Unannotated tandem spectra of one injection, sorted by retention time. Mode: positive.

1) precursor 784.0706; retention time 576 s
strong (>30%): 117.093 157.105 175.135 186.124 389.258 447.299 505.338 563.386 679.471 737.510

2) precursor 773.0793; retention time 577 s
strong (>30%): 115.076 117.093 175.136 389.257 447.299 505.342 563.385 621.425 679.469 737.515

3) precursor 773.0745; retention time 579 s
strong (>30%): 115.077 117.093 175.135 389.258 447.300 505.342 563.386 621.427 679.470 771.524

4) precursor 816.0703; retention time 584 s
strong (>30%): 816.071
medium (5-30%): 814.560
weak (<5%): 175.134 337.110 447.303 505.340 563.386 621.421 679.465 737.522

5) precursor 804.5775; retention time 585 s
strong (>30%): 117.093 175.136 389.256 447.299 505.344 563.382 621.426 679.469 737.510 795.557

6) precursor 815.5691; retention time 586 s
strong (>30%): 815.569
weak (<5%): 117.093 175.135 186.127 389.257 447.301 505.343 563.383 621.429 679.468

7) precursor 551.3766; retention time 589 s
strong (>30%): 551.378
medium (5-30%): 174.074 203.094 204.091 249.067 307.107 389.254
weak (<5%): 175.074 232.122 423.201

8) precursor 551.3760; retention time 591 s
strong (>30%): 551.377
medium (5-30%): 174.071 175.070 203.097 232.118 249.062 290.157 307.110 347.148 549.362

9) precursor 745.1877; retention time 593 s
strong (>30%): 745.183
weak (<5%): 87.045 409.275 438.291 438.802 447.298 467.317 496.330 525.357 679.464

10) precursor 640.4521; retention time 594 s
strong (>30%): 640.452
medium (5-30%): 325.205 337.108

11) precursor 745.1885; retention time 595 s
strong (>30%): 745.186
weak (<5%): 87.045 99.082 409.276 438.289 467.318 496.343 505.349 525.865 583.902

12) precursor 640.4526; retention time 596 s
strong (>30%): 640.453
medium (5-30%): 175.137 325.208 337.108

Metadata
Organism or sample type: Homo sapiens
Mass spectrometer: maXis
Preparation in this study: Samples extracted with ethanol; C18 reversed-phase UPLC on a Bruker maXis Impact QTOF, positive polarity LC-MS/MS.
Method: C18 RP-UPLC maXis Impact positive mode
Clinical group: healthy late preterm infant
Material: skin swab
Tags: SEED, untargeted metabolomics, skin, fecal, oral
